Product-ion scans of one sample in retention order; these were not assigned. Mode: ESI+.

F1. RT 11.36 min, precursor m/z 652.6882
652.687 100
446.285 5
555.364 5
482.319 5
519.328 5
541.347 4
175.137 4
157.126 4
454.290 4
468.302 4
511.339 4
439.278 4
577.375 4
453.298 4

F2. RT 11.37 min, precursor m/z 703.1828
467.311 100
438.291 98
496.333 92
409.270 88
621.421 88
679.462 86
447.294 84
389.254 76
505.337 73
525.355 72
563.378 65
380.249 62
701.482 59
117.095 58

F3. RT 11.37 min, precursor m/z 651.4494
651.442 100
133.090 100
649.435 99
511.338 95
497.322 91
468.305 91
175.137 81
424.277 75
482.316 73
648.428 71
519.336 62
431.280 61
649.189 60
117.096 60

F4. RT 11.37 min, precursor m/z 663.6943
663.695 100
525.353 8
144.081 7
496.329 7
117.096 6
226.955 6
460.300 6
424.276 6
438.289 6
446.287 5
489.324 5
175.138 5
87.048 5
158.968 5

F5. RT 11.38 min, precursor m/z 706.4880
706.489 100
438.291 9
447.296 8
409.270 8
679.463 8
467.311 8
496.333 7
389.254 7
621.420 6
505.336 6
380.249 6
563.378 5
525.355 5
467.814 4

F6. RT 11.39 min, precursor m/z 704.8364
447.295 100
438.291 99
505.337 97
679.464 96
467.311 88
389.254 80
621.421 78
563.379 75
409.270 74
496.334 67
117.096 64
380.250 63
175.137 52
525.354 51

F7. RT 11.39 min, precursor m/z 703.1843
467.312 100
438.291 93
447.295 87
409.271 80
679.462 78
496.333 71
563.379 67
525.353 67
389.254 66
621.421 62
505.337 61
117.096 57
380.249 52
175.137 43

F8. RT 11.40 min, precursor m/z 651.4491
648.440 100
651.447 98
649.413 84
554.378 72
438.296 68
607.403 67
562.374 60
511.340 59
533.350 59
483.298 57
628.408 57
489.325 56
87.049 54
447.280 54

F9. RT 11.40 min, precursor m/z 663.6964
663.694 100
554.370 8
409.266 8
438.292 7
467.306 7
525.348 7
496.330 7
117.095 7
447.290 5
226.957 5
389.253 5
467.809 5
453.296 5
547.361 4

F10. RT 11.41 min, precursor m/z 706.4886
706.489 100
438.291 8
467.312 8
447.295 7
679.463 7
409.270 6
505.337 6
496.334 6
389.253 6
621.420 5
380.249 5
563.379 5
525.354 5
117.096 4

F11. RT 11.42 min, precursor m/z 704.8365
679.463 100
447.296 98
438.292 91
505.337 90
467.311 88
409.270 84
621.420 84
496.332 83
563.378 80
389.254 76
117.095 64
380.249 63
525.353 60
175.137 56

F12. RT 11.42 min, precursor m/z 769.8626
769.862 100
475.310 6
117.096 5
417.268 4
447.295 4
721.499 4
446.288 4
505.337 4
720.828 4
737.508 4
753.499 4
504.335 4
563.378 4
721.166 4

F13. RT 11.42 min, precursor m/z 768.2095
475.309 100
117.096 98
446.288 95
505.338 90
175.137 81
157.127 79
721.166 79
504.332 74
447.296 72
438.292 64
737.504 62
496.331 62
621.420 56
405.248 55

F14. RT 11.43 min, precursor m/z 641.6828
641.681 100
519.346 6
482.315 5
453.297 5
525.351 5
447.291 5
490.317 4
475.306 4
438.293 4
417.275 4
540.363 4
432.272 4
395.254 4
439.280 4

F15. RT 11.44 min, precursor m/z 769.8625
769.863 100
446.288 4
504.328 4
505.336 4
475.307 4
417.268 4
438.291 4
117.096 4
533.347 4
721.162 4
679.464 4
175.138 3
388.248 3
389.254 3

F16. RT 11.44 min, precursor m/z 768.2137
117.096 100
475.308 66
175.137 66
467.311 66
504.331 65
446.289 63
447.294 62
679.466 61
621.420 55
505.338 54
438.290 52
157.126 51
721.163 50
737.502 50

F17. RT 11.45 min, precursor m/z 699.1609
447.296 100
505.336 99
117.096 75
621.421 72
679.463 71
389.254 71
467.313 71
563.380 69
409.271 69
438.290 67
175.137 67
496.334 60
380.251 46
525.354 36

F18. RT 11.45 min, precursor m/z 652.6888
652.691 100
438.292 8
496.335 7
117.096 6
447.291 6
498.313 6
460.303 5
525.351 5
489.324 5
518.343 5
467.309 5
409.268 5
554.374 4
625.379 4

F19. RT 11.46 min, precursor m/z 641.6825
641.681 100
467.314 6
519.337 5
157.127 5
525.353 4
511.336 4
505.328 4
424.275 3
540.359 3
547.367 3
402.263 3
526.348 3
606.410 3
460.813 3

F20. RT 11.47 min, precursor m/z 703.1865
438.292 100
409.270 100
467.313 99
679.464 97
447.297 96
505.337 91
496.333 84
621.422 76
389.253 73
563.379 72
380.250 64
117.096 60
525.355 56
554.374 50

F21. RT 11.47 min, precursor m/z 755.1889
755.188 100
706.488 9
706.155 7
706.819 7
117.095 5
453.299 5
424.277 5
737.507 5
482.319 5
438.293 5
679.462 5
467.314 4
511.336 4
540.361 4

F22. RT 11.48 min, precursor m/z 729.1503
706.489 100
706.153 94
706.823 72
707.157 33
707.492 14
725.500 8
725.832 8
711.229 5
707.828 4
726.165 4
726.502 4
711.476 4
727.478 3
726.828 3

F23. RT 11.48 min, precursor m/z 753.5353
706.487 100
117.096 68
706.157 67
706.823 63
482.316 52
511.340 49
651.432 42
467.312 42
438.293 41
737.504 41
750.514 40
505.338 39
679.464 38
453.295 38

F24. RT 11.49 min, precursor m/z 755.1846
755.186 100
706.488 7
706.153 5
438.293 5
117.095 5
482.315 5
424.275 4
453.296 4
706.821 4
99.086 4
737.504 4
511.340 4
679.461 4
395.254 4

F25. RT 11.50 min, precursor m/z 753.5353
706.487 100
706.153 88
117.096 73
511.339 72
706.821 68
482.317 65
175.137 65
505.336 58
453.296 58
496.332 52
540.358 52
424.274 51
447.293 50
467.311 49

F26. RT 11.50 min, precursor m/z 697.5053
409.269 100
467.311 100
438.292 88
447.298 87
496.333 85
117.095 83
505.335 81
389.254 65
563.375 63
525.353 60
679.464 58
175.136 58
621.420 57
380.249 57

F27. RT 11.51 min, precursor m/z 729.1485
706.153 100
706.488 93
706.823 64
707.157 30
725.834 17
707.490 13
725.495 12
726.166 11
726.503 7
707.827 5
727.476 4
710.971 3

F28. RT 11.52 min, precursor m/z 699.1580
505.335 100
447.294 92
389.253 87
679.459 85
117.095 84
621.417 82
467.310 78
438.291 76
563.376 75
409.267 65
496.329 62
175.137 62
380.248 53
525.353 51

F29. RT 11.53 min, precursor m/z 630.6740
630.672 100
226.954 10
438.285 5
548.361 5
460.299 5
525.354 5
467.313 5
409.268 4
447.285 4
467.815 4
554.382 4
389.251 4
628.409 4
496.333 4

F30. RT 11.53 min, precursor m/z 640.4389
438.286 100
621.418 93
563.370 92
409.269 90
496.331 87
467.318 84
554.370 82
505.328 79
389.246 71
133.090 70
612.412 69
583.394 61
460.304 58
489.329 58

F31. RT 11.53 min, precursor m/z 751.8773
117.096 100
453.294 91
424.274 89
706.487 87
511.337 85
482.315 84
706.146 84
419.262 81
540.359 79
467.309 74
380.249 72
737.500 69
175.137 67
447.293 67

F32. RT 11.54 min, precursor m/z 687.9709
621.417 100
686.459 98
467.307 94
685.460 87
447.292 86
685.960 83
226.953 80
667.429 77
563.374 75
133.089 74
117.094 73
505.324 71
679.460 70
175.135 69

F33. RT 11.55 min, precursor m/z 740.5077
740.508 100
721.162 8
720.827 6
723.483 6
447.293 6
518.342 6
460.304 6
721.495 6
438.287 5
489.324 5
496.329 5
467.313 5
389.251 5
409.270 5

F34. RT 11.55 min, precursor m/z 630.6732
630.672 100
226.954 7
467.311 6
409.265 5
158.968 5
431.284 4
467.810 4
554.374 4
402.264 4
425.266 4
380.247 3
438.289 3
431.782 3
525.346 3

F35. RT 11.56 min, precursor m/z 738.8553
117.095 100
735.835 77
736.167 69
736.492 65
735.500 64
447.292 63
175.136 63
460.303 63
467.310 55
433.277 54
489.321 53
679.458 52
389.251 51
720.830 50

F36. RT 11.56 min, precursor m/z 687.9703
117.096 100
133.090 94
686.122 94
667.440 78
519.333 78
157.127 76
505.331 72
467.310 72
81.037 69
216.926 69
175.134 69
447.289 69
686.455 65
389.242 62

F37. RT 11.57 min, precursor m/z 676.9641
674.698 100
676.956 74
674.948 72
497.319 61
674.448 58
117.095 55
563.367 50
133.090 49
115.079 49
511.335 46
505.324 45
496.328 44
555.371 44
525.350 42

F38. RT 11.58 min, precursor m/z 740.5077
740.508 100
460.301 5
438.288 5
489.322 5
467.310 5
737.503 5
496.332 5
117.095 5
723.485 4
409.270 4
518.342 4
402.261 4
447.295 4
431.279 4

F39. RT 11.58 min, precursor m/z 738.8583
117.095 100
460.303 96
438.291 94
723.486 93
496.332 91
447.293 85
489.324 80
175.137 78
157.127 77
679.461 75
736.494 72
518.346 70
431.282 69
563.380 67

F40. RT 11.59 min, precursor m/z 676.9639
676.961 100
674.448 71
117.096 70
175.136 59
555.362 57
533.354 54
656.436 52
584.384 51
674.700 50
482.321 49
613.406 48
133.090 47
409.270 47
497.321 47

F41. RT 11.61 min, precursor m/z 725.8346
725.835 100
706.485 27
706.153 21
706.823 15
467.313 10
438.291 10
409.270 8
447.294 8
679.465 7
380.248 7
496.333 7
707.156 7
621.421 7
505.337 6

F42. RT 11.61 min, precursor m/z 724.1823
721.163 100
721.498 85
720.828 73
706.490 70
706.150 62
721.832 40
438.291 37
409.268 34
447.293 30
505.336 29
496.330 28
467.313 27
621.418 27
706.821 27

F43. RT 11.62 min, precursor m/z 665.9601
665.953 100
663.440 86
226.956 72
663.697 66
475.306 53
663.942 53
496.331 48
175.137 47
438.294 43
133.091 43
117.095 42
525.352 40
410.260 39
583.390 38

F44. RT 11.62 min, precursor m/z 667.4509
667.448 100
446.284 12
226.954 10
409.270 10
533.348 9
504.330 9
497.323 9
663.943 9
475.308 9
525.354 9
417.267 8
133.091 8
482.315 8
511.331 7

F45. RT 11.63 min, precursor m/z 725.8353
725.836 100
706.487 13
706.153 11
467.311 9
438.291 9
496.332 8
409.269 8
447.294 7
679.464 7
525.354 7
563.378 6
389.254 6
380.248 6
505.337 6

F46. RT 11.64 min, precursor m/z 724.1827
721.164 100
706.487 59
438.290 58
409.269 55
447.295 53
720.830 50
721.498 50
467.312 50
679.464 48
505.335 47
496.334 47
706.153 47
389.254 43
380.248 41

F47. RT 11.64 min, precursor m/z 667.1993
667.198 100
226.957 9
504.330 8
554.376 8
446.288 7
475.307 7
591.391 6
525.358 6
453.296 6
417.266 6
583.397 6
562.373 6
117.096 6
447.294 5

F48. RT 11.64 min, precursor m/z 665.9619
665.957 100
226.955 66
409.272 52
447.294 45
663.448 44
504.330 44
496.333 39
380.248 38
663.945 37
158.972 37
525.360 36
446.287 36
533.350 34
475.309 33

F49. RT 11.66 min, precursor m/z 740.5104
740.512 100
431.283 5
460.304 5
467.313 5
438.290 4
489.325 4
737.502 4
496.334 4
409.270 4
402.263 4
518.346 4
679.461 4
447.296 3
117.096 3

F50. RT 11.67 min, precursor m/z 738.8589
431.283 100
447.294 96
117.096 92
460.306 87
563.378 86
467.311 84
175.137 81
496.335 79
433.282 79
489.323 78
389.254 78
679.463 77
402.264 77
518.346 75

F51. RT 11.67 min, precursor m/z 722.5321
438.291 100
467.312 89
409.271 88
496.333 80
679.463 74
447.295 68
389.254 59
505.336 58
525.352 58
380.250 53
117.096 52
621.420 50
563.379 49
438.793 44

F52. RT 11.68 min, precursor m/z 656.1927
656.193 100
540.358 7
438.289 6
475.314 6
388.247 6
453.297 6
511.339 5
652.687 5
133.090 5
117.096 5
175.137 5
482.316 5
653.182 5
446.291 5

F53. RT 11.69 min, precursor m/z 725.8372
725.837 100
438.293 7
496.333 7
467.313 7
409.271 7
447.296 6
679.464 5
525.354 5
621.422 5
505.338 5
117.096 4
380.249 4
467.815 4
389.254 4

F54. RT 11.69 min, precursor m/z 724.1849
438.291 100
447.296 93
409.270 91
496.334 91
679.464 90
467.312 90
505.338 88
389.255 79
525.355 77
621.421 76
175.137 74
563.381 68
117.096 64
380.251 61

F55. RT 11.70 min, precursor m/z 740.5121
740.513 100
431.284 5
467.312 5
460.305 5
438.292 4
402.264 4
489.324 4
433.281 4
117.096 4
409.270 4
737.505 3
447.296 3
496.334 3
621.419 3

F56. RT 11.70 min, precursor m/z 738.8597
489.323 100
117.096 97
431.281 91
460.305 90
402.262 87
496.335 83
438.293 82
679.461 81
723.488 77
433.279 75
518.347 74
175.137 72
563.381 72
736.993 71

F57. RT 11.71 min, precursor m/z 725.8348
725.835 100
467.311 8
438.291 8
496.333 7
679.462 6
409.269 6
621.420 6
525.353 6
447.295 6
380.249 5
389.253 5
505.337 4
563.378 4
467.813 4

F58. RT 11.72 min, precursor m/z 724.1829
438.291 100
467.311 97
409.270 94
679.460 87
496.333 85
505.337 85
447.294 83
563.378 69
389.254 69
621.419 69
525.353 66
380.249 64
438.790 57
175.137 50

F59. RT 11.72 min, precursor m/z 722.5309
467.311 100
409.269 99
438.291 98
447.294 89
496.331 84
679.463 83
380.248 65
525.353 65
505.335 65
389.253 63
563.376 61
621.420 60
554.374 54
438.792 50

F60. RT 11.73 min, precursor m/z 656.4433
656.443 100
447.291 5
489.323 5
410.263 5
226.955 5
525.352 4
389.253 4
424.273 4
518.351 4
548.359 4
453.288 4
540.357 4
562.367 4
381.239 4

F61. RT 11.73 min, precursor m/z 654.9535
652.692 100
563.370 90
226.954 89
652.443 89
438.293 82
446.290 80
453.798 79
461.302 77
395.253 76
432.278 76
482.316 73
489.324 72
540.358 71
477.303 69

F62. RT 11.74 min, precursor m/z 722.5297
467.310 100
438.290 94
496.331 86
447.293 83
409.268 76
679.459 70
525.352 67
621.419 64
505.335 63
380.248 62
563.377 62
389.252 57
554.371 51
117.095 47

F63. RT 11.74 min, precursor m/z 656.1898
656.190 100
496.325 5
117.097 5
497.321 4
460.305 4
511.335 4
505.332 4
431.275 4
373.240 3
89.065 3
438.289 3
482.817 3
489.325 3
583.390 3

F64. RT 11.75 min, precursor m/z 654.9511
569.376 100
467.311 99
540.353 97
652.692 84
489.308 81
525.352 81
496.333 80
409.271 78
468.301 75
540.860 75
482.315 75
417.263 73
518.347 73
186.129 71

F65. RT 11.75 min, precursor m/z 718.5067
447.294 100
467.311 91
438.291 85
117.095 82
679.461 81
563.375 79
505.335 77
409.270 77
621.417 72
496.330 71
389.251 66
175.136 61
380.247 54
525.352 53

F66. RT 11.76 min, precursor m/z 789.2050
789.207 100
475.306 5
117.095 5
740.506 5
725.497 4
740.174 4
467.310 4
438.290 4
725.835 4
157.126 4
409.269 4
562.372 4
447.294 4
533.347 4

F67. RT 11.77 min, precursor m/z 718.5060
447.295 100
117.095 89
505.336 85
467.310 85
438.290 81
409.268 81
679.460 71
496.333 71
621.419 67
389.252 62
563.378 59
380.249 58
175.136 53
525.353 49

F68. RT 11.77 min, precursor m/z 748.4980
725.833 100
725.500 90
726.170 60
726.503 34
726.837 14
744.841 10
745.508 8
745.177 7
727.175 4
745.844 3

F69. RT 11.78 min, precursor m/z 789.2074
789.208 100
446.287 4
117.095 4
467.310 4
725.828 4
562.373 3
737.503 3
505.336 3
679.466 3
438.291 3
388.245 3
504.332 3
740.177 3
99.085 3

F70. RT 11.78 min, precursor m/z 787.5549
117.096 100
737.504 70
409.270 63
175.137 63
504.329 62
405.248 62
505.334 59
533.347 56
233.177 56
740.507 54
453.295 51
621.417 47
446.281 47
695.455 43

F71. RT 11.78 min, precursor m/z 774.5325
774.534 100
725.835 17
725.500 12
726.166 9
540.359 5
438.289 5
726.509 5
679.463 4
117.096 4
511.337 4
767.517 4
453.297 4
482.317 4
496.330 4

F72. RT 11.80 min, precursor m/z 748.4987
725.837 100
725.503 91
726.172 62
726.507 31
726.840 13
745.178 11
744.840 10
745.512 9
745.857 4
727.163 3

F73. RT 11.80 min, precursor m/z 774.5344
774.535 100
725.837 11
725.499 10
726.170 7
453.298 5
117.096 5
511.338 4
482.314 4
175.138 4
540.362 4
424.272 4
525.353 4
438.288 4
467.312 3

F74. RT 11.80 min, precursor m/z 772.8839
725.836 100
725.502 86
726.172 66
453.296 36
467.310 33
157.127 31
540.361 31
175.138 29
424.272 29
496.334 29
389.256 28
233.180 27
767.515 27
726.509 27

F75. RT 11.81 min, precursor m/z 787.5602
117.096 100
446.290 63
496.337 56
175.136 54
467.310 54
725.836 54
504.336 53
505.335 51
621.422 49
475.310 47
438.291 47
447.296 43
562.377 43
417.265 42

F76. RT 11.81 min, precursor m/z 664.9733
525.359 100
438.288 94
645.184 89
554.375 86
583.396 86
226.955 79
467.308 75
175.138 70
409.270 68
467.815 64
409.775 62
525.856 58
661.454 56
496.830 53

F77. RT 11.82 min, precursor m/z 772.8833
725.499 100
725.836 82
482.318 57
726.171 49
540.358 45
117.095 41
511.341 41
467.311 37
175.139 37
737.505 37
419.263 37
563.377 37
424.274 36
409.276 36

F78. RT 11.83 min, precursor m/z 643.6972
640.414 100
640.916 61
402.261 43
641.420 41
389.250 39
175.137 37
518.344 37
496.327 37
641.929 37
438.787 32
461.296 30
511.338 28
541.346 28
570.369 28

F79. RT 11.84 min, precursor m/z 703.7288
703.723 100
226.956 22
496.331 10
175.138 10
584.398 9
505.338 8
562.373 8
467.309 8
117.098 8
679.460 8
446.290 8
410.272 7
115.079 7
497.333 6

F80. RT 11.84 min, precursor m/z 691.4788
689.216 100
689.461 91
688.968 70
226.954 60
689.966 41
117.096 37
467.309 37
417.271 33
554.382 27
496.329 27
439.282 26
467.815 26
562.376 26
409.278 26

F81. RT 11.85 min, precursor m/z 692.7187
692.715 100
689.463 10
689.217 8
226.956 7
642.432 6
519.333 6
540.358 6
446.286 6
438.285 5
554.375 5
525.358 5
497.327 5
635.919 5
453.291 5

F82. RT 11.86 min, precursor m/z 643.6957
640.915 100
640.412 70
496.330 57
641.421 44
431.285 36
447.293 36
583.392 34
438.291 33
489.325 31
402.266 31
467.311 29
186.129 29
461.299 27
541.353 25

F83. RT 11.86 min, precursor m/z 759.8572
759.857 100
740.513 10
740.174 7
438.290 6
447.291 6
460.302 5
518.343 5
740.844 5
489.327 5
723.486 4
554.373 4
496.335 4
117.096 4
467.311 4

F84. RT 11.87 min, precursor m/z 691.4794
689.456 100
689.211 79
117.095 68
688.968 62
226.957 61
511.332 51
689.722 51
395.259 50
691.469 47
115.080 41
133.092 38
519.337 37
554.372 37
613.405 36

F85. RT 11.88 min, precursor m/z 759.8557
759.857 100
438.289 6
431.281 5
518.342 5
737.499 5
402.264 4
117.095 4
447.292 4
467.310 4
489.322 4
740.173 4
409.270 4
679.462 3
460.303 3

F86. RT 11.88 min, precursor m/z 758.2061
489.324 100
175.136 100
467.312 98
117.095 98
389.256 93
525.354 90
409.266 89
460.301 88
621.415 87
740.505 84
431.282 84
737.499 83
756.496 83
438.289 83

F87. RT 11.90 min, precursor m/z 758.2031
518.345 100
409.268 97
467.309 91
117.095 84
496.330 81
489.322 80
447.292 79
679.458 78
460.303 77
438.288 76
563.377 75
755.185 67
525.353 65
723.485 65

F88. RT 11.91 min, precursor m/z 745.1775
745.178 100
725.833 41
725.496 36
726.165 26
726.498 13
409.266 9
438.288 9
467.311 9
679.460 7
737.501 7
525.350 7
447.291 7
505.337 6
380.246 6

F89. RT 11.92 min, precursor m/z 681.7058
681.705 100
678.449 12
526.339 6
446.285 6
678.206 6
598.402 5
117.094 5
432.773 5
99.086 5
475.301 5
439.283 4
519.329 4
504.330 4
606.392 4

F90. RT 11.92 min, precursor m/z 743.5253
740.506 100
740.843 69
725.831 66
725.496 62
740.172 59
726.168 39
741.175 34
467.308 30
438.290 28
737.499 25
409.270 23
679.461 23
505.335 20
740.247 20

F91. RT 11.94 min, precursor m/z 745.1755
745.176 100
725.829 19
725.496 16
726.162 9
467.306 9
409.267 9
438.287 8
496.332 7
117.095 6
737.498 6
679.454 6
447.292 6
505.330 5
726.495 5

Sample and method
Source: Mus musculus
Acquired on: impact
This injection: method: LC-MS C18 positive ESI, maXis Impact; health: healthy; latitude and longitude as deposited: 32.84 N, 117.26 W; treatment: uninfected control; extract: 50% methanol; infection phase: post; time: day 49 post-infection; material: feces
Keywords: Chagas, fecal, Trypanosoma cruzi
